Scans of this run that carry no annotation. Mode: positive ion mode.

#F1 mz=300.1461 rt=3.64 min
mz:
125.169 128.086 156.205 158.180 160.057 192.133 200.098 202.187 209.156 224.968 233.271 238.233 254.292 257.263 282.243
Int.:
19 5 4 14 5 17 11 13 25 13 5 100 48 19 65

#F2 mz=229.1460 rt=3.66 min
mz:
89.018 109.080 111.144 129.047 141.113 147.187 163.173 183.175 193.235 211.126 211.787
Int.:
10 12 15 61 10 88 16 15 18 100 15

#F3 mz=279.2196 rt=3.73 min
mz:
89.064 129.122 133.016 173.174 177.210 195.147 217.210 235.157
Int.:
41 6 27 34 25 100 12 7

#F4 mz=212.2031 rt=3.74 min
mz:
72.077 124.120 134.089 136.019 138.132 170.169 177.014 180.234 195.016
Int.:
100 7 11 74 19 12 5 21 14

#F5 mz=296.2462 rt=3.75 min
mz:
162.156 167.124 169.159 193.198 206.107 209.090 233.251 279.318
Int.:
5 8 5 12 4 7 5 100

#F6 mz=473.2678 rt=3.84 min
mz:
156.944 172.225 189.931 190.980 218.088 246.938 255.091 265.209 267.088 269.031 275.252 279.287 307.124 325.046 331.995 337.329 347.169 355.239 372.319 378.210 380.973 383.260 385.339 390.339 391.144 392.088 405.264 413.266 414.377 415.409 434.971 455.282 456.444 457.340
Int.:
6 35 6 17 4 18 19 8 8 6 22 20 31 20 7 8 12 6 28 8 40 10 57 9 46 8 11 23 12 53 22 74 100 9

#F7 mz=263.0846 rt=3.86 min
mz:
104.993 135.829 160.166 235.009 263.083
Int.:
18 1 1 1 100

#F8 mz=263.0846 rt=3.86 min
mz:
79.104 104.996 111.030 137.145 139.098 151.198 179.140 189.140 205.197 244.225 245.236
Int.:
4 6 12 14 6 6 11 10 7 14 100

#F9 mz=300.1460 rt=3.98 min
mz:
108.124 153.816 164.947 220.860 238.219 239.222 266.212 282.062 295.212 300.146
Int.:
1 1 1 1 1 2 1 1 1 100

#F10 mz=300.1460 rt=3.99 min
mz:
79.111 222.099 239.300 240.261 241.077 242.212 256.136 263.281 268.312 281.334 283.355
Int.:
12 9 100 18 18 11 44 7 5 15 67

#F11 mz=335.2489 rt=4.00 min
mz:
238.218 274.195 299.274 335.248
Int.:
90 100 5 29

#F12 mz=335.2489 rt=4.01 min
mz:
238.225 274.228 299.346
Int.:
13 100 21

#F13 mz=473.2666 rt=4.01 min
mz:
123.160 164.932 195.227 265.319 283.228 303.024 323.287 327.336 331.200 339.368 351.137 361.190 385.289 388.091 389.242 391.158 393.691 399.421 405.071 413.195 415.507 424.451 427.205 429.428 441.340 455.210 455.986
Int.:
22 6 13 75 14 17 54 8 21 17 40 92 50 31 6 100 8 20 22 5 30 17 20 9 21 41 79

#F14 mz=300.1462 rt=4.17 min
mz:
163.835 174.847 177.864 238.217 239.219 248.124 269.229 300.146
Int.:
1 1 1 2 4 1 1 100

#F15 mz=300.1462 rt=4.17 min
mz:
99.114 197.017 238.230 239.235 281.281 283.291
Int.:
6 5 100 26 8 21

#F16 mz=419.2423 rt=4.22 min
mz:
71.066 91.102 107.086 127.043 131.111 134.962 138.956 149.076 151.072 186.050 230.955 233.208 238.081 261.157 262.883 274.007 275.155 289.129 291.170 293.126 302.817 325.365 337.046 345.158 347.956 349.268 355.674 359.404 361.400 376.329 377.277 378.194 385.274 388.172 400.372 401.460
Int.:
37 9 8 62 8 100 12 54 7 28 23 11 9 32 20 10 78 6 17 18 29 29 35 22 12 13 16 13 10 53 6 23 27 25 8 76

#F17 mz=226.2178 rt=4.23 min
mz:
86.120 127.063 138.044 151.129 154.042 155.089 180.178 190.186 192.227 193.173 208.185 209.257
Int.:
82 49 7 29 17 26 14 42 15 33 33 100

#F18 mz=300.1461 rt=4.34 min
mz:
114.875 123.148 130.119 207.094 238.220 239.222 300.146
Int.:
1 1 1 1 2 4 100

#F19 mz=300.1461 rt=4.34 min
mz:
167.177 169.047 199.173 237.202 238.222 239.250 264.297 282.276 283.164
Int.:
5 7 9 4 100 41 7 23 22

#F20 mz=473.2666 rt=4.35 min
mz:
103.085 119.103 121.155 122.975 147.112 193.167 195.098 211.098 242.177 242.882 257.088 266.154 271.138 276.909 281.005 283.220 309.264 312.303 325.253 327.265 329.185 353.102 357.253 361.280 365.012 385.297 388.032 391.032 393.166 405.059 413.139 427.354 428.146 447.730 455.332 456.419
Int.:
14 6 15 9 7 17 17 5 8 23 40 21 20 20 18 15 22 12 14 21 7 12 100 42 8 9 14 15 19 39 23 25 9 28 57 27

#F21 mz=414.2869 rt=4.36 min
mz:
96.992 228.839 236.077 354.261 357.210 365.167 396.473 397.270
Int.:
5 4 4 11 5 4 13 100

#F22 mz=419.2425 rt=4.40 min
mz:
85.033 127.172 129.064 135.132 149.092 167.076 181.181 199.136 209.142 213.101 227.163 237.148 247.205 265.268 267.232 269.773 275.080 283.345 284.986 293.178 328.144 331.286 335.182 351.234 361.173 363.439 375.280 376.434 382.704 390.444 401.361 402.203
Int.:
11 77 4 46 25 8 4 20 12 19 10 12 6 36 16 14 41 26 5 28 10 13 12 5 31 12 13 6 14 18 100 29

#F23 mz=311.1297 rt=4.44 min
mz:
142.939 311.127
Int.:
85 100

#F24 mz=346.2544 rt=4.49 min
mz:
95.129 119.021 129.056 137.132 181.201 184.229 200.227 219.227 226.288 227.170 241.287 264.140 283.334 285.241 287.004 301.722 304.002 305.101 328.267 329.176
Int.:
12 11 6 12 11 6 9 8 23 22 20 52 43 65 32 12 25 71 100 10

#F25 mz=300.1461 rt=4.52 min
mz:
92.110 176.183 180.820 219.783 234.287 238.217 239.221 239.249 267.284 268.263 268.756 292.979 300.146
Int.:
1 1 1 1 1 3 2 6 1 1 1 1 100

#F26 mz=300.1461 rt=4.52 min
mz:
90.061 112.108 186.205 216.246 240.197 254.251 265.112 268.284 281.307 282.226 283.226
Int.:
16 6 9 5 5 22 6 35 13 100 61

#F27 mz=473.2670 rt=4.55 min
mz:
241.003 253.157 281.068 288.260 295.124 303.261 339.325 341.337 356.241 357.225 361.335 363.179 369.219 373.191 388.222 388.854 391.074 399.217 401.777 412.411 413.070 442.249 456.231 461.754
Int.:
13 33 9 9 5 6 11 7 10 34 6 9 14 12 20 7 27 5 8 33 15 22 100 11

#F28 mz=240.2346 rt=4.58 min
mz:
109.084 134.170 152.133 155.182 169.120 177.095 180.115 181.159 194.130 195.138 196.036 199.096 208.186 217.176
Int.:
4 11 20 5 30 25 14 100 31 7 24 36 22 43

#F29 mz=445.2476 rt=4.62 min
mz:
143.023 164.974 173.109 194.895 204.255 221.276 235.232 252.259 259.278 269.195 284.266 285.174 294.216 307.007 325.341 333.172 341.263 357.276 363.009 373.420 385.225 387.209 389.347 399.285 413.498 416.490 427.856 429.229 436.856
Int.:
4 9 7 9 8 4 9 11 6 10 5 8 4 5 4 9 11 7 48 7 14 22 6 5 7 6 50 100 26

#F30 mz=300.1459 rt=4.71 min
mz:
90.063 109.127 116.155 123.130 155.160 202.047 217.216 238.266 247.191 264.310 272.343 281.259 283.330
Int.:
29 4 28 11 4 12 5 100 8 31 8 11 90

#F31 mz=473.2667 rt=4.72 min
mz:
112.084 123.076 197.141 216.962 221.153 240.893 251.102 253.315 285.167 317.234 325.200 329.268 330.317 338.290 360.255 367.366 385.316 391.180 410.368 412.432 413.157 415.422 420.390 426.989 429.135 430.033 431.265 455.307 456.376
Int.:
11 20 9 23 15 100 7 15 13 8 33 22 24 21 38 40 42 44 29 46 83 61 29 16 49 10 19 97 87

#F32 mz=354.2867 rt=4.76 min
mz:
103.024 175.029 337.279
Int.:
100 38 13

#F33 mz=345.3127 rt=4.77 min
mz:
102.095 119.080 241.956 284.317 327.357 328.036
Int.:
12 55 5 37 100 6

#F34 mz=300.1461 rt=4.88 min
mz:
90.055 92.055 95.876 104.085 120.017 239.223 282.245 300.146
Int.:
4 1 1 1 1 1 2 100

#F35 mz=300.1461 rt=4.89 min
mz:
99.097 226.230 238.268 241.201 256.267 268.237 273.128 277.199 282.291 283.312
Int.:
25 5 66 6 13 8 5 6 100 7

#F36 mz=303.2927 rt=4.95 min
mz:
220.972 240.233 241.237 242.240 303.290
Int.:
12 18 29 100 39

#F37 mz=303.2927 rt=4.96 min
mz:
240.277 241.258 242.265
Int.:
20 100 55

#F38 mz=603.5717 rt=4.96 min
mz:
165.181 207.923 225.216 243.138 265.246 285.277 291.357 302.325 303.281 307.320 321.326 323.254 325.147 463.914 486.348 487.874 492.367 493.106 501.932 509.833 518.057 521.162 525.051 527.435 529.452 535.422 539.668 543.340 545.129 547.259 559.912 568.294 585.473 586.223 587.471 592.236
Int.:
14 13 9 13 15 31 16 100 34 10 23 16 10 15 12 28 10 13 23 53 10 64 62 11 12 14 21 16 15 20 10 18 29 49 9 43

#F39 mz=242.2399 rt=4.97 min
mz:
58.021 85.097 88.064 98.078 101.111 127.133 156.169 207.143 224.243 225.287
Int.:
5 9 12 21 8 16 7 28 100 92

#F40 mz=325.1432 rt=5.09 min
mz:
135.083 142.944 263.232 264.318 265.103 290.295 306.251
Int.:
5 27 100 49 8 11 9

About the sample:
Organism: Homo sapiens
MS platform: LTQ Orbitrap Velos
This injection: material: cells; time: 48 h; strain: HEK293T; treatment: empty vector control (PLVX)
Study: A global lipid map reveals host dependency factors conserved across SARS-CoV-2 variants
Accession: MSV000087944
